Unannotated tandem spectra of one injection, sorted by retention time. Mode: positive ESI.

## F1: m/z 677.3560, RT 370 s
++++ > 70 %: 675.398	621.378	609.190	533.353	533.253	531.567	530.131	408.172	373.225	346.212	301.202	277.099	263.143	259.203	205.097	166.162	125.022	105.110

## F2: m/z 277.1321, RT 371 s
++++ > 70 %: 131.002
+++ 30–70 %: 191.027	156.036	149.015	147.032
++ 10–30 %: 236.136	227.026	207.026	203.021	191.071	187.106	177.016	163.146	140.985	124.991	109.105	99.986	91.054

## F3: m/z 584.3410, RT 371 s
++++ > 70 %: 525.283
+++ 30–70 %: 526.282
++ 10–30 %: 482.260	481.257
+ ≤ 10 %: 562.369	558.182	527.284	526.001	524.049	497.284	479.254	477.000	425.271	386.216	369.208	367.192	273.898	223.133

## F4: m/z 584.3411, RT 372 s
++++ > 70 %: 526.284	525.283
++ 10–30 %: 537.941	527.285	504.241	471.484	457.149	453.251	425.276	399.040	369.207	361.175	351.181	350.163	237.110	205.094	169.055	104.111

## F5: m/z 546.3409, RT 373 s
++++ > 70 %: 184.074
++ 10–30 %: 166.070
+ ≤ 10 %: 441.151	407.256	367.210	366.920	346.916	305.169	300.133	297.882	269.205	241.101	209.158	185.076	147.111	135.116	111.041	104.108

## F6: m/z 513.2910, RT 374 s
++++ > 70 %: 453.263	156.037	104.108
+++ 30–70 %: 405.047	392.855	356.914	336.075	320.128	316.078	313.263	222.023	219.021	184.073	177.167	171.036	146.981	109.102	109.068

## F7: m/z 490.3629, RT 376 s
++++ > 70 %: 132.100
+++ 30–70 %: 150.061	104.107
++ 10–30 %: 447.860	396.179	395.150	347.246	276.096	249.114	223.095	208.023	203.102	203.072	195.017	194.087	178.108	131.086	120.968

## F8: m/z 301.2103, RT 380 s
++++ > 70 %: 159.117	145.102	104.106
+++ 30–70 %: 208.002	198.970	192.959	180.957	162.945	143.084	136.932	133.100	131.087	121.103	119.085	117.070	112.991	107.084	105.071

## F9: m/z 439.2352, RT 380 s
++++ > 70 %: 266.285
++ 10–30 %: 284.294	267.288
+ ≤ 10 %: 420.291	379.181	365.261	364.264	307.053	285.299	268.281	251.163	230.932	199.051	190.038	155.009	142.028	136.015	98.986

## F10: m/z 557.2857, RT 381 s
++++ > 70 %: 313.275
+++ 30–70 %: 257.249	239.236
++ 10–30 %: 497.776	399.182	331.279	293.150	264.021	257.999	243.036	229.251	207.056	151.011	135.115	123.119	109.066	104.106	97.103

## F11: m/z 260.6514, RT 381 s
++++ > 70 %: 184.072	162.947
+++ 30–70 %: 258.039	210.969	192.957	180.955	136.933	104.108
++ 10–30 %: 241.014	222.188	216.981	174.957	172.948	154.945	154.152	139.032	121.024	112.992

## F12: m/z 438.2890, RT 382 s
++++ > 70 %: 266.285
++ 10–30 %: 284.295	267.287
+ ≤ 10 %: 364.261	285.297	268.288	155.012

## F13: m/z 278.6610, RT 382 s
++++ > 70 %: 210.968	192.957	136.931
+++ 30–70 %: 228.979	184.075	154.941	118.920	112.993
++ 10–30 %: 241.125	237.118	198.968	185.081	180.957	179.071	162.949	149.006	117.072	104.106

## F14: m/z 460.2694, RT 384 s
++++ > 70 %: 417.239	176.993
+++ 30–70 %: 195.004
++ 10–30 %: 418.244	337.275	145.998
+ ≤ 10 %: 417.331	403.304	401.260	401.050	399.228	179.106	179.000	177.996	158.986	145.103	120.965	110.068

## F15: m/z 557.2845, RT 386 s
++++ > 70 %: 313.275
+++ 30–70 %: 239.237
++ 10–30 %: 443.138	387.282	315.287	314.281	253.189	222.233	221.237	210.106	156.830	137.133	134.104	131.068	123.119	109.101	102.059	95.083

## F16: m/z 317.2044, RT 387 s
++++ > 70 %: 119.087	107.050
+++ 30–70 %: 161.096	133.102	131.087	129.069	117.071	105.070	95.083
++ 10–30 %: 171.086	159.116	153.068	147.081	143.087	133.066	120.087	115.057	91.055

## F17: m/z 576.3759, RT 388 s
++++ > 70 %: 390.310	389.306
+++ 30–70 %: 173.025
++ 10–30 %: 469.278	402.298	353.263	316.274	315.263	298.260	273.257	260.049	199.151	171.117	149.132	131.082	121.103	119.087	98.983

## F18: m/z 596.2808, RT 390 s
++++ > 70 %: 509.265
+++ 30–70 %: 535.279	510.267	491.252	208.000	189.986
++ 10–30 %: 511.267	500.974	492.253	442.246	411.285	408.316	390.310	389.308	371.224	259.206	135.118	107.967

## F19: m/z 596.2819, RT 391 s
++++ > 70 %: 509.263
+++ 30–70 %: 207.997	163.146
++ 10–30 %: 507.297	492.260	491.249	436.964	431.358	429.244	406.850	351.214	195.109	181.084	176.993	155.024	141.051	123.040	104.106

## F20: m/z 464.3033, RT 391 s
++++ > 70 %: 292.298
+++ 30–70 %: 310.312
++ 10–30 %: 445.297	405.252	345.250	338.197	334.205	287.082	269.051	268.060	251.066	242.094	241.054	211.218	203.098	172.120	155.013	106.007

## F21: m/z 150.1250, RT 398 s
++++ > 70 %: 135.104
+++ 30–70 %: 134.097
++ 10–30 %: 150.129	136.109	120.081
+ ≤ 10 %: 122.094	121.087	118.065	108.078	107.074	106.065	105.059

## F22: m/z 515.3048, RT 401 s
++++ > 70 %: 484.782	471.281	457.361	443.290	427.292	386.244	385.360	380.027	371.202	365.168	342.891	332.879	299.918	291.235	237.177	182.104	162.022	140.081

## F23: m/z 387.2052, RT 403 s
++++ > 70 %: 299.125
+++ 30–70 %: 325.331	324.329
++ 10–30 %: 326.329	314.149	299.094	271.131	232.902	230.117	199.200	187.131	172.052	160.982	159.044	157.045	128.031	117.040	111.119

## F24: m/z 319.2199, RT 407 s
++++ > 70 %: 107.050
+++ 30–70 %: 119.085	105.069
++ 10–30 %: 213.928	171.082	147.081	145.099	145.067	143.086	129.070	128.061	127.051	121.063	120.092	117.069	107.088	106.073	91.054

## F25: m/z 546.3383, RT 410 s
++++ > 70 %: 487.280
+++ 30–70 %: 104.107
++ 10–30 %: 488.282	461.258	341.297	233.088	146.985
+ ≤ 10 %: 517.157	486.322	451.320	373.706	289.113	257.026	248.079	204.041	195.966	125.095	120.965

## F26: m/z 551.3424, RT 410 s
++++ > 70 %: 184.074
++ 10–30 %: 549.286	462.264	391.050	384.205	364.294	350.884	311.144	308.230	263.079	232.110	207.990	194.998	146.988	135.088	122.104	111.079	97.103

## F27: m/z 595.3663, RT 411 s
++++ > 70 %: 184.078
+++ 30–70 %: 575.439	526.824	469.218	468.270	451.304	421.327	419.214	391.192	390.271	365.149	349.129	317.137	309.167	283.037	164.078	138.972	135.003

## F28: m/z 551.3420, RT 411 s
++++ > 70 %: 491.338	334.093	279.163
+++ 30–70 %: 549.286	548.363	470.845	397.230	364.219	343.311	335.221	327.188	322.121	311.102	300.170	263.169	249.174	184.075	123.043

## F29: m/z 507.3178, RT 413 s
++++ > 70 %: 505.355	474.297	464.381	417.327	401.190	377.239	359.286	332.215	318.847	291.194	235.127	233.106	185.116	170.999	142.953	132.080	95.086
+++ 30–70 %: 371.198

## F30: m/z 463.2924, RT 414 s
++++ > 70 %: 294.316
+++ 30–70 %: 312.328
++ 10–30 %: 414.846	405.258	392.299	384.838	374.149	313.327	307.155	296.325	287.275	265.068	223.133	199.098	199.029	162.090	155.066	119.088

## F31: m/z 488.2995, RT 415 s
++++ > 70 %: 445.269	176.993
++ 10–30 %: 471.312	446.270	427.259	382.853	374.854	365.297	195.004	177.019	146.000	102.960
+ ≤ 10 %: 473.305	381.114	344.881	277.165	234.232	177.997

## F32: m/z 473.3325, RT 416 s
++++ > 70 %: 393.190	387.329	325.133	292.936	135.051
+++ 30–70 %: 435.302	413.226	387.203	331.258	302.901	293.089	255.052	230.918	181.007	180.101	163.042	149.042	137.136

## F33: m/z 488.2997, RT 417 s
++++ > 70 %: 445.269
+++ 30–70 %: 446.275	176.992
++ 10–30 %: 195.004	120.966
+ ≤ 10 %: 486.255	471.324	427.260	406.200	383.172	365.301	308.086	307.193	200.954	181.106	164.008	145.997	104.112

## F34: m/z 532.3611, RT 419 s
++++ > 70 %: 473.301
+++ 30–70 %: 474.305
++ 10–30 %: 104.107
+ ≤ 10 %: 497.307	481.266	475.314	429.356	390.303	373.176	351.834	343.002	339.916	262.031	241.067	194.937	185.997	177.138	137.050

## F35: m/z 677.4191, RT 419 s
++++ > 70 %: 373.234
+++ 30–70 %: 375.255	371.215	328.201	327.198
++ 10–30 %: 541.246	511.317	467.771	449.256	430.829	407.143	401.226	397.039	391.101	372.226	346.205	335.181	282.044

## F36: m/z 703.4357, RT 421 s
++++ > 70 %: 399.253
+++ 30–70 %: 327.190
++ 10–30 %: 400.254	328.200
+ ≤ 10 %: 639.311	503.303	401.249	401.224	400.007	399.374	340.125	329.204	327.230	325.168	225.940	219.094	203.067	184.073

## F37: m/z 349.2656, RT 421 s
++++ > 70 %: 179.144
++ 10–30 %: 180.147	123.080
+ ≤ 10 %: 228.983	209.072	191.182	182.112	173.134	171.082	135.077	124.089	123.116	122.082	120.089	119.086	109.064	93.070	76.952

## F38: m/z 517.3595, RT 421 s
++++ > 70 %: 459.317
+++ 30–70 %: 433.237	431.234	403.325	363.137	318.872	281.205	260.082	257.112	245.138	211.137	175.957	158.996	158.966	150.127	139.082	120.081	109.101

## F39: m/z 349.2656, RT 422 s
++++ > 70 %: 179.142
+++ 30–70 %: 123.081
++ 10–30 %: 294.213	293.208	180.147	124.085	109.065
+ ≤ 10 %: 349.267	225.154	219.177	184.015	175.142	173.132	159.113	145.074	135.081	121.100	95.086

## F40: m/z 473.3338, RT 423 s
++++ > 70 %: 393.225	372.257	370.221	343.226	223.062	207.073	107.965	101.993
+++ 30–70 %: 471.319	470.231	428.263	400.149	387.214	347.219	312.190	312.159	255.051	195.081

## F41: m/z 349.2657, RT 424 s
++++ > 70 %: 123.080
+++ 30–70 %: 293.211	179.143
++ 10–30 %: 349.269	275.201	233.191	180.147	149.132	137.095	135.082	121.101	109.064
+ ≤ 10 %: 307.225	294.218	192.952	124.084	123.115	108.089

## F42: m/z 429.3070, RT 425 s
++++ > 70 %: 374.306	354.886	220.894	201.157	90.974
+++ 30–70 %: 412.291	391.289	377.791	371.255	361.193	311.301	247.101	227.068	221.110	208.086	205.156	151.040	98.060

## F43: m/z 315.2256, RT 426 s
++++ > 70 %: 131.086	117.070
+++ 30–70 %: 199.147	171.112	159.117	147.120	145.102	133.100	129.070	121.103	119.087	105.070
++ 10–30 %: 223.148	183.116	173.132	169.102	157.097	154.078

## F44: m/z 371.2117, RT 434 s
++++ > 70 %: 245.115
++ 10–30 %: 369.237	330.253	322.925	267.262	259.062	243.092	237.167	203.112	181.101	164.080	160.064	158.064	135.118	117.066	107.088	105.067	95.089

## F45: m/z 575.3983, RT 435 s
++++ > 70 %: 107.969
+++ 30–70 %: 573.396	517.347	515.344	470.784	457.335	448.749	425.274	419.242	407.211	389.312	384.205	382.078	371.217	220.933	195.095	174.128	123.082

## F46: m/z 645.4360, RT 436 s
++++ > 70 %: 104.109
+++ 30–70 %: 621.849	415.238	340.198	305.917	209.086	132.102
++ 10–30 %: 601.317	597.302	494.815	444.883	442.879	326.123	294.235	289.908	217.154	162.098	108.058

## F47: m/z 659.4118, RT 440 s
++++ > 70 %: 353.209
++ 10–30 %: 354.214	329.209
+ ≤ 10 %: 657.354	460.849	404.321	356.376	355.217	343.222	330.203	277.102	224.929	221.160	221.113	193.085	165.019	123.118	115.081

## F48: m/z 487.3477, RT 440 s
++++ > 70 %: 367.194
++ 10–30 %: 427.193	403.288	368.196	353.208	221.119
+ ≤ 10 %: 485.167	450.682	401.281	401.181	393.304	385.262	385.203	359.256	342.301	249.111	176.986	169.161

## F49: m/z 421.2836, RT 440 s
++++ > 70 %: 403.282
++ 10–30 %: 405.304	385.267	367.191	365.294	355.218	353.208	335.221	229.115	229.046	227.014	204.106	203.018	175.096	158.958	124.078	117.069	107.963

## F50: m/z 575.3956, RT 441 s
++++ > 70 %: 539.405	521.252	515.339	503.243	475.329	463.836	403.277	390.307	379.178	301.157	291.133	265.142	239.097	235.137	220.960	183.067	115.070	104.108

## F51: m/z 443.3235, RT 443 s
++++ > 70 %: 386.072	341.257	339.169	329.207	207.068	203.183	184.075	167.108	121.104
+++ 30–70 %: 332.901	310.916	286.881	274.099	267.100	237.086	217.113	202.937	181.090

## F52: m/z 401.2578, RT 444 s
++++ > 70 %: 399.309
++ 10–30 %: 399.254	328.222	301.088	295.153	185.081	169.122	135.005	113.106	112.048
+ ≤ 10 %: 375.196	345.120	321.129	283.259	247.130	207.008	161.131	114.098

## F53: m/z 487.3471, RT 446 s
++++ > 70 %: 402.274	377.211	358.973	357.240	350.155	331.841	331.301	310.144	305.169	301.133	292.898	254.959	206.184	203.177	197.082	183.066	139.152	109.099

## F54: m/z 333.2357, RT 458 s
++++ > 70 %: 107.049
+++ 30–70 %: 129.070	119.084	105.073
++ 10–30 %: 171.083	167.140	161.098	147.081	145.066	143.084	131.086	130.929	121.103	121.026	117.069	106.991	105.940	103.053

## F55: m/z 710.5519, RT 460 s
++++ > 70 %: 355.224
+++ 30–70 %: 379.226	378.331
++ 10–30 %: 380.232	379.337	356.228
+ ≤ 10 %: 407.954	381.335	381.234	381.190	380.341	379.169	377.263	375.215	358.249	353.201	337.188	295.147

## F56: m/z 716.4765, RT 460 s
++++ > 70 %: 355.225
+++ 30–70 %: 356.222
++ 10–30 %: 637.293	515.244	465.844	385.272	384.247	383.263	380.224	378.933	376.895	369.180	361.277	357.232	355.287	263.156	209.077	117.051

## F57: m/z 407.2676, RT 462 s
++++ > 70 %: 295.151
+++ 30–70 %: 281.175
++ 10–30 %: 401.178	338.348	319.228	296.158	289.208	268.928	264.906	263.198	250.121	231.133	222.088	217.087	210.049	181.125	110.104	107.970

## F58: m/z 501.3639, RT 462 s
++++ > 70 %: 445.254	158.961
+++ 30–70 %: 492.990	454.226	446.359	434.319	421.328	396.841	390.174	355.217	344.877	343.884	305.161	299.203	279.273	231.145	226.946	223.104

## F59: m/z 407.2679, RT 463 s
++++ > 70 %: 295.154
+++ 30–70 %: 296.153
++ 10–30 %: 380.182	352.876	341.158	281.173	245.113	235.128	232.038	222.142	207.140	184.073	175.057	167.105	132.105	122.106	104.106
+ ≤ 10 %: 398.218

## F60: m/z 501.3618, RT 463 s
++++ > 70 %: 405.186	299.185	253.107	246.221	227.012	226.946	223.104	158.959	137.057
+++ 30–70 %: 438.322	415.320	404.281	399.207	317.215	268.905	249.111	179.066	123.041

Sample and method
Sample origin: Acropora yongei
Instrument: maXis
Extract: 70% methanol
Material: coral tissue extract
Method: C18 UPLC, positive ESI, maXis Q-TOF
Study: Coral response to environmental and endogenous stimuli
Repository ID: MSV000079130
